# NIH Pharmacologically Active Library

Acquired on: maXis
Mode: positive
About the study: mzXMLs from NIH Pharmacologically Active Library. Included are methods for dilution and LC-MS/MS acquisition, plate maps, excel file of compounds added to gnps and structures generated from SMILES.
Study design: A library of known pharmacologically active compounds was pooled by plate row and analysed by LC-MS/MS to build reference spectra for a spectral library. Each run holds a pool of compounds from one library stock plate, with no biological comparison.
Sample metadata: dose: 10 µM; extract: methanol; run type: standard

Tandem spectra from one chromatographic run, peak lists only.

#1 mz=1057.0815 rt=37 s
strong (>30%): 944.0052
medium (5-30%): 136.0783 140.0766 414.3824 512.4178 779.1955 811.2470 811.5362 866.5861 872.0376 922.0156 931.8016 943.8514 944.0669 944.1204 944.9959 945.1603 949.2828 950.4299 1023.9635 1025.8304 1039.9346

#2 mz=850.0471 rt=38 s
strong (>30%): 807.9903
medium (5-30%): 101.0005 173.9731 183.8838 228.9203 249.0944 268.1938 339.9435 381.1613 411.9268 451.9483 483.2803 515.9786 523.9434 563.9575 564.7485 655.9498 675.9612 696.0181 746.9139 809.0030 809.2642

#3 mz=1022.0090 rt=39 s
strong (>30%): 943.9933
medium (5-30%): 101.0005 277.0862 477.3567 666.8007 685.0662 687.6525 724.9611 747.8606 784.8112 790.9900 813.5388 930.4957 934.8234 942.7876 943.8207 944.9802 945.9996 946.1150 1001.8947 1001.9640 1007.0167

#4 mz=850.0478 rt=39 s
strong (>30%): 523.9733 808.0015 809.0096
medium (5-30%): 144.0141 175.9818 268.9407 319.9179 329.9885 341.9464 353.8737 359.9423 460.9884 485.0582 495.4050 543.9567 545.9785 563.6199 634.7855 675.9915 676.9899 695.9930 709.2492

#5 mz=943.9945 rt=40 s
strong (>30%): 943.9871
medium (5-30%): 135.0000 234.9490 307.1262 350.9781 375.3667 420.9637 469.8550 498.4817 498.9909 599.2189 622.7681 624.3486 628.7625 629.1618 678.9539 697.5521 709.3818 723.2152 760.7116 802.6928 902.0546

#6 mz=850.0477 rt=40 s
strong (>30%): 808.0031
medium (5-30%): 101.9931 127.0276 253.9236 266.9307 299.9382 319.9358 431.9331 459.9891 477.9136 543.9604 544.9838 563.9698 583.9752 675.9821 695.9866 715.9863 807.5778 808.2228 808.4152 808.9794 809.0165

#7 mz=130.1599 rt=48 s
strong (>30%): 112.9561 116.9313

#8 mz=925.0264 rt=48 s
strong (>30%): 922.0086 923.0118
medium (5-30%): 677.9759 789.9892
weak (<5%): 321.9295 453.9451 565.9557 678.9706 790.9908

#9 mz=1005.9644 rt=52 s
strong (>30%): 623.9455 658.7510 729.8886 754.7177 774.2806 782.7660 817.9724 825.9495 861.9750 931.8680 943.9911 1003.2556
medium (5-30%): 555.0985 789.9713 806.1075 945.0253 947.4927 949.5706

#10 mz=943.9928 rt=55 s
strong (>30%): 943.9897
medium (5-30%): 159.0374 247.0816 319.2345 396.8700 407.1977 425.9598 426.1241 440.2074 442.4527 451.4994 462.4677 482.7810 493.2230 507.4868 510.8235 740.8280 768.9174 778.0117 789.9931 826.9846 939.9044

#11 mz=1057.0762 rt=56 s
strong (>30%): 136.0735 943.9930 944.9841
medium (5-30%): 137.0775 484.1990 565.9688 595.8516 630.7696 675.9692 712.1030 819.2253 897.9754 904.0212 922.0063 943.7769 945.0562 945.9672 946.0345 949.2388 995.9366 1029.9066 1037.8934

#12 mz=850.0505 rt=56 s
strong (>30%): 807.9960
medium (5-30%): 254.9774 255.9699 269.9369 276.9932 287.9916 370.9738 431.9236 442.9887 498.8570 514.2795 522.5952 544.9420 572.8505 583.9409 655.9611 676.9875 694.0024 751.0309 807.8032 808.9977 809.9915

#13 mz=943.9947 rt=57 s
strong (>30%): 943.9880
medium (5-30%): 330.9688 395.4836 396.4857 419.5027 432.8930 444.4898 452.0029 453.9642 465.8896 498.9727 499.4857 499.7066 535.8087 602.0915 656.7346 721.3853 760.6067 819.2363 830.0096 872.0251 901.9821

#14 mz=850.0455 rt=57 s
strong (>30%): 807.9969
medium (5-30%): 201.1358 215.9644 228.9773 319.9331 320.9438 409.9536 411.9345 413.2687 446.4389 451.9796 459.9887 543.9633 551.9869 556.5060 565.9832 583.9738 662.9514 675.9836 692.6296 807.8883 809.0060

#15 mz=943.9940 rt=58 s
strong (>30%): 943.9943
medium (5-30%): 365.9253 398.8473 424.9748 442.8717 489.9886 498.4884 498.5506 619.7764 619.8607 633.1716 649.7758 657.9645 701.2151 735.6263 787.1377 791.5439 797.7717 851.6400 902.0003 922.9823 941.4128

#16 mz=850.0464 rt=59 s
strong (>30%): 807.9993 808.9942
medium (5-30%): 103.0470 175.9791 236.9652 237.9573 245.9425 299.9173 316.9668 347.9679 400.7177 426.3093 431.9410 478.4922 504.3400 523.9692 568.9556 633.8529 636.0010 655.9750 657.9696 675.9669

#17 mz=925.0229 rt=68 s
strong (>30%): 922.0099 923.0131
medium (5-30%): 565.9590 677.9764 789.9946

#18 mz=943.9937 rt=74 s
strong (>30%): 943.9944
medium (5-30%): 133.9774 210.9080 297.0941 316.9521 341.3796 354.6938 358.8365 368.4537 369.9299 416.8653 440.2034 507.5004 526.8261 565.9595 647.6111 677.9631 686.6972 687.9182 778.6005 829.9580 930.4464

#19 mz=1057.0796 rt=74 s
strong (>30%): 136.0738 943.9938
medium (5-30%): 129.0611 137.0705 157.0159 158.9597 560.8857 620.8716 678.0149 746.8372 767.3179 772.1385 875.0192 921.9996 939.6545 943.6182 944.9885 945.0677 994.9762 1021.9257 1024.3002 1040.0171

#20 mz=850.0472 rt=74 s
strong (>30%): 807.9993
medium (5-30%): 130.0148 232.9244 238.9571 317.9308 337.9409 388.9859 410.9737 419.4333 460.9853 462.0056 482.0031 563.9689 564.0057 655.9901 676.9675 710.2933 769.9169 777.4680 801.1422 808.0837 809.0047

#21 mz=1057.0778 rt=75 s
strong (>30%): 136.0751 943.9931 944.9605
medium (5-30%): 137.0729 144.9254 190.9677 547.5510 572.6981 649.8262 687.4588 769.3094 790.0100 797.6026 819.1165 832.7584 883.2986 897.9218 928.0438 943.7709 943.8199 1039.7795 1039.9656

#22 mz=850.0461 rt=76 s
strong (>30%): 808.0055
medium (5-30%): 93.0619 173.9886 175.9909 228.0055 245.9379 248.9246 276.9933 319.9355 327.9774 359.9286 360.9282 388.9876 411.9333 432.9136 437.9971 469.1774 470.8732 675.9726 692.7971 803.6396 809.0018

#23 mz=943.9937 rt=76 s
strong (>30%): 943.9933
medium (5-30%): 133.8623 248.9121 261.1609 360.9510 395.9865 399.7664 456.7971 465.7351 498.4658 539.8198 545.9550 569.8489 613.9138 659.9161 672.6567 829.9697 831.1168 844.0366 901.9882 910.2079 922.0331

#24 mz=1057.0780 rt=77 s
strong (>30%): 943.9885
medium (5-30%): 72.0293 105.9646 136.0733 137.0673 137.0791 137.0830 438.0264 531.2255 549.0425 699.8665 717.8403 718.8165 740.7418 789.9376 805.5820 852.1627 942.8116 944.1260 944.3890 944.9818 945.0199

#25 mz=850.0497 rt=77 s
strong (>30%): 675.9897 807.9982 809.0032
medium (5-30%): 181.0474 232.9184 261.8143 299.9321 341.9057 356.7021 360.9472 412.8521 451.9565 454.9444 526.2599 543.9385 544.9370 574.9009 584.9709 693.9777 806.1696 809.9659 810.0167

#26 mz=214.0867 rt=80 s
strong (>30%): 71.0546 120.9467 129.0634 136.0711 137.0775 137.9598
medium (5-30%): 157.9750

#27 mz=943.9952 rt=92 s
strong (>30%): 943.9894
medium (5-30%): 156.9511 232.0232 262.9588 321.9715 322.9436 356.2925 387.9404 414.4834 424.4702 424.9624 507.4870 565.9549 617.5634 657.9491 680.3491 693.9346 832.3279 853.1855 903.0106 922.0029 928.7172

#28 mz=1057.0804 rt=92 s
strong (>30%): 136.0756 943.9802 944.9941
medium (5-30%): 118.8763 132.1088 180.9885 209.0766 294.9402 517.7430 524.6130 537.0349 544.4957 672.8322 712.9959 867.5173 882.7725 945.9863 947.0024 995.9748 1020.9272 1037.8939 1039.9531

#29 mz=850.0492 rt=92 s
strong (>30%): 807.9968
medium (5-30%): 101.9890 110.0182 111.0394 135.0092 144.1478 169.0157 217.9520 245.9411 328.9659 358.1018 392.8757 451.9442 500.9843 523.7517 563.9434 563.9600 632.7159 675.9863 807.8795 808.1203 809.0153

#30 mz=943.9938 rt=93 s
strong (>30%): 943.9973
medium (5-30%): 150.9651 270.9712 339.9175 384.8457 413.2201 441.8334 442.4570 480.4662 545.9129 545.9486 651.2172 678.9532 695.1566 703.3774 823.0974 829.0351 829.9809 901.9880 932.6150 937.3802 941.2353

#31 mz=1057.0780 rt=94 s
strong (>30%): 943.9833
medium (5-30%): 63.0842 102.9257 136.0743 137.0799 152.0602 157.0034 297.7668 315.1829 321.1969 425.8654 516.4349 596.0655 635.9589 757.9796 851.9243 946.0653 946.9960 970.9836 977.9670 997.9478 1009.9043

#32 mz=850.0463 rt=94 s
strong (>30%): 807.9974
medium (5-30%): 267.0020 313.2038 317.9308 320.9366 342.8742 359.9533 368.9505 411.9466 450.9668 451.9617 469.9581 523.9494 543.9735 544.0173 607.5931 642.9143 675.9701 676.9426 808.1711 808.2277 808.9893

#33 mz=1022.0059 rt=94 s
strong (>30%): 943.9881 996.0123
medium (5-30%): 89.0867 173.0527 243.1058 253.9837 301.2008 484.8606 566.7457 634.6797 694.6424 709.8318 832.9709 841.6095 857.5510 889.8768 944.2908 944.9976 945.0433 1005.9046 1005.9930 1015.9346

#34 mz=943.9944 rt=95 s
strong (>30%): 943.9890
medium (5-30%): 129.8401 281.1392 330.9687 396.0022 442.4934 480.4879 507.5002 551.4839 559.7548 577.2462 658.7352 679.3421 689.7828 751.2491 769.2596 772.5033 786.3444 791.9915 901.4319 902.0356 903.0521

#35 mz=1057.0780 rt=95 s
strong (>30%): 136.0738 943.9946 944.9947
medium (5-30%): 101.9206 109.8617 137.0775 189.0555 257.1590 268.9404 577.9540 656.8771 660.6829 709.0365 880.0009 922.0305 923.0200 937.4592 943.8259 945.0614 945.1104 945.9916 1049.9377

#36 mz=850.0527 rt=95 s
strong (>30%): 675.9741 807.9948 808.9996
medium (5-30%): 167.9435 175.9922 227.9875 259.9432 275.9574 299.9317 319.9323 348.7589 411.9425 444.8926 471.9621 521.0040 543.9519 544.9692 635.9487 655.4139 655.9630 808.1050 813.0295

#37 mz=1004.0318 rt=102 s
strong (>30%): 157.0868 415.8621 462.8787 574.0850 641.7490 685.6284 697.2834 703.9739 726.1291 733.9103 748.9108 789.9876 864.0034 872.0132 898.1008 921.9965 922.0530 943.9560 943.9997
medium (5-30%): 518.8348 649.1668 999.0358

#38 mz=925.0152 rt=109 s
strong (>30%): 922.0093
medium (5-30%): 677.9740 678.9833 789.9882 790.9957 923.0073
weak (<5%): 321.9279 565.9639

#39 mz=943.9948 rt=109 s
strong (>30%): 943.9825
medium (5-30%): 95.0151 285.7903 358.0263 395.4717 420.9060 468.8757 478.1176 499.8578 501.8176 547.2483 550.9654 671.7431 688.7170 690.7765 790.9557 807.1868 843.4119 845.9570 881.9564 901.9896 930.5435

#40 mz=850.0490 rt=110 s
strong (>30%): 807.9909
medium (5-30%): 101.9910 173.9913 235.9841 287.9950 297.9351 339.2390 359.9478 390.2802 421.9888 431.9499 460.9752 482.8380 543.9631 544.9507 656.0154 675.9808 676.9943 753.9301 808.1329 808.9741 811.0195

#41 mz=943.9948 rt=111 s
strong (>30%): 943.9943
medium (5-30%): 123.9529 195.1045 297.2347 301.2146 319.9177 386.6830 395.4796 442.4905 489.4820 498.5016 507.1103 524.3394 568.8419 600.9833 613.7263 658.9244 710.7919 712.6025 717.8187 815.9014 903.4650

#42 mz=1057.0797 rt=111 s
strong (>30%): 136.0707 943.9908 944.9960
medium (5-30%): 80.9877 130.8353 137.0752 391.8861 543.9662 562.8577 582.6240 595.0746 601.9107 747.3594 922.8187 943.8505 944.1396 944.9857 945.9901 947.0022 987.0566 1021.9956 1039.9657

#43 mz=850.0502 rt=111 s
strong (>30%): 807.9928
medium (5-30%): 88.0191 137.9925 173.0134 173.9939 245.9379 291.9444 319.9319 347.3072 379.0346 495.9364 500.8105 543.9492 544.9554 584.7541 603.7823 655.9680 675.9666 676.9745 806.9381 807.3735 809.0087

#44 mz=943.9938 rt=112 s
strong (>30%): 943.9873
medium (5-30%): 321.0153 333.8865 424.4622 442.4657 460.4928 489.5175 498.4757 507.5096 509.8932 515.0973 529.7221 563.9115 609.2529 632.7712 740.8666 758.4624 774.7848 830.7786 902.0164 932.1719 940.9612

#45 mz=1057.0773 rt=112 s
strong (>30%): 136.0746 943.9922 944.9843
medium (5-30%): 114.1013 135.9359 146.9717 406.9731 604.9472 636.7325 674.8939 688.2266 705.9561 706.4215 715.3258 780.7016 814.2314 917.9647 922.0294 944.8909 945.9792 977.9427 1047.9017

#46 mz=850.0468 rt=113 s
strong (>30%): 583.9655 675.9704 807.9987 809.0096
medium (5-30%): 227.9787 234.9764 254.9681 294.0524 317.9417 349.9980 350.9593 431.9341 449.9575 450.0757 469.9239 549.9665 655.9445 694.9570 790.9843 807.9153 809.4112 845.9982

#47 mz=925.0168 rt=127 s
strong (>30%): 922.0081 923.0067
medium (5-30%): 321.9275 453.9454 565.9597 677.9755 789.9937
weak (<5%): 678.9677 790.9859

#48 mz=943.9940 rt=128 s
strong (>30%): 481.0118 943.9909
medium (5-30%): 319.9213 380.9164 424.4662 434.1362 455.1397 474.9679 552.9482 586.7967 602.9319 623.0658 634.8002 671.7434 677.9581 689.5428 740.0330 740.9855 817.1528 878.6617 897.6896 900.3034

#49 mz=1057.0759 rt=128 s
strong (>30%): 136.0709 943.9934 944.9682
medium (5-30%): 58.0178 67.0199 139.0772 140.0647 256.9709 305.1654 410.9173 673.6998 677.9736 695.7026 708.1362 714.6391 775.1669 847.9325 944.1016 945.9554 946.0289 977.9611 1007.9512

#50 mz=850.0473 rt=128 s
strong (>30%): 411.9346 655.9622 675.9775 807.9964 808.9941
medium (5-30%): 114.9874 146.8752 247.9302 259.9350 260.9359 267.9949 268.0177 301.9405 320.9260 500.0226 541.2728 571.7366 592.0443 611.1652 660.9851 808.1212 808.8448

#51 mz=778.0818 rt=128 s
strong (>30%): 107.9674 413.2647 452.9387 460.0059 485.7596 536.8459 550.8768 561.9658 581.9758 584.7495 590.7520 637.8679 693.9984 695.0151
medium (5-30%): 356.8111 358.9497 525.8719 545.7783 695.9389 698.2405 699.0822 770.0109

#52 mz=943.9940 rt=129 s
strong (>30%): 943.9908
medium (5-30%): 111.9789 277.1096 386.9810 395.9948 442.4910 451.4873 618.0340 627.7899 660.5917 661.9736 668.0093 678.9748 684.8165 722.6160 756.9288 789.9954 811.6215 857.6395 918.4054 931.0061 941.0166

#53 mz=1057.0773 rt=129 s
strong (>30%): 136.0752 943.9833 944.9958
medium (5-30%): 117.9602 130.1579 134.9677 135.0024 324.2543 515.2195 558.8237 577.8831 604.8105 617.0596 636.7529 677.9587 818.9581 836.8883 859.6865 875.7268 944.0675 945.7665 977.9370

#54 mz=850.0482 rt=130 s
strong (>30%): 563.9733 675.9708 807.9951 809.0171
medium (5-30%): 128.9867 147.9966 166.0303 236.9546 247.9492 299.9337 309.9440 319.9252 341.0160 349.9684 425.7838 472.9491 543.9538 609.2433 677.9897 694.0034 807.9117 809.0867

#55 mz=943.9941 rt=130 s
strong (>30%): 943.9956
medium (5-30%): 133.9753 262.2559 330.9728 346.9998 360.8908 369.9418 421.2456 424.8931 433.4609 451.4916 453.9181 480.4711 540.9445 565.1934 622.0682 653.7396 764.6968 820.3256 902.0035 922.0219 940.9922

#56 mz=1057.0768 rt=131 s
strong (>30%): 136.0713 943.9871
medium (5-30%): 329.2298 346.9331 449.9282 459.3022 545.9415 632.1909 685.1395 708.8256 708.9951 727.1602 789.9788 860.5738 924.0294 943.6010 943.8762 944.9893 945.9257 946.0036 947.4689 950.5713

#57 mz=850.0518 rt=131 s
strong (>30%): 675.9830 808.0048 808.9853
medium (5-30%): 161.0469 175.9895 186.0276 221.9429 226.9042 254.9714 255.9416 318.9292 319.9352 451.9384 523.9772 542.2553 543.9593 563.9464 563.9875 583.9752 655.9875 676.9778 807.5837

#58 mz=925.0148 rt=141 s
strong (>30%): 922.0104
medium (5-30%): 677.9828 789.9909 923.0135
weak (<5%): 454.9259 565.9603 657.9694

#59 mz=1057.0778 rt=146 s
strong (>30%): 114.1034 136.0736 943.9929 944.9902
medium (5-30%): 136.8423 137.0776 223.0947 227.1589 441.2940 501.8846 572.0888 640.9478 665.5161 704.4442 854.3021 865.7068 870.8149 911.1568 945.0345 945.5391 984.9631 1039.9210

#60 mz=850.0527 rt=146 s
strong (>30%): 808.0041
medium (5-30%): 111.9809 136.0704 175.9885 234.9641 329.9883 346.9698 359.9496 372.9916 471.9450 543.9338 543.9706 554.0063 563.9727 604.1542 643.9797 644.7729 655.9697 675.9830 696.0106 808.9913 809.0733

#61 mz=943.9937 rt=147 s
strong (>30%): 943.9972
medium (5-30%): 451.9986 458.8240 461.4753 476.7825 498.4793 499.0882 506.7563 522.0040 585.0717 599.9298 632.7808 638.9186 638.9941 677.9755 678.0148 707.8235 723.0593 751.9422 779.8893 902.0026 902.9984

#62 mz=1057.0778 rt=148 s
strong (>30%): 136.0730 943.9880 945.0095
medium (5-30%): 67.0378 114.0162 275.8483 281.1093 527.0134 545.9826 640.6604 662.7411 683.9044 692.4304 706.7860 757.7440 898.5303 941.2780 942.9824 944.1660 978.0541 1009.9801 1037.8230

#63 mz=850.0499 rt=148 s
strong (>30%): 808.0028
medium (5-30%): 182.0288 245.9410 268.9176 320.9152 342.9294 350.8397 359.9986 388.9837 428.2303 452.9512 506.8414 515.9510 523.9597 543.9662 563.9653 678.5902 693.4311 695.9706 788.0030 808.9689 809.0365
